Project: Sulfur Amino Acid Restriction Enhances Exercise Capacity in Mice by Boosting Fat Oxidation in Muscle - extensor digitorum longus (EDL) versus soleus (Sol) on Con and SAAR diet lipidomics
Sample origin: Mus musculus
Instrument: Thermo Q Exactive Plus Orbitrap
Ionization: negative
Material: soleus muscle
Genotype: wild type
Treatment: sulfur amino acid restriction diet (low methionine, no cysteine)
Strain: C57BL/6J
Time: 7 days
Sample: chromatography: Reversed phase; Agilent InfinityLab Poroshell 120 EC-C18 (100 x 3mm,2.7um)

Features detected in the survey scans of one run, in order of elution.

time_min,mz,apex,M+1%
20.52,255.360,6.6e4,-
20.55,990.628,2.5e5,63
20.55,789.692,1.5e5,-
20.57,461.145,8.0e4,-
20.57,749.616,7.4e4,-
20.57,433.314,7.0e4,-
20.59,972.787,5.4e5,60
20.59,633.656,3.7e5,49
20.59,908.756,1.3e5,-
20.59,425.364,8.0e4,-
20.62,907.753,1.3e5,-
20.62,995.784,7.5e4,-
20.64,465.280,7.2e4,-
20.64,503.228,6.8e4,-
20.64,780.596,6.6e4,-
20.66,971.784,1.7e5,-
20.66,671.561,1.1e5,-
20.66,298.943,9.2e4,-
20.66,598.517,7.4e4,-
20.66,425.257,7.3e4,-
20.69,933.768,3.2e5,75
20.69,877.895,9.2e4,-
20.69,759.958,7.3e4,-
20.69,734.942,6.7e4,-
20.71,960.787,1.1e5,88
20.71,397.160,7.1e4,-
20.73,891.912,9.7e4,-
20.73,474.286,8.3e4,-
20.73,327.191,6.9e4,-
20.73,554.336,6.8e4,-
20.76,445.208,6.8e4,-
20.80,308.701,7.1e4,-
20.87,453.395,6.9e4,-
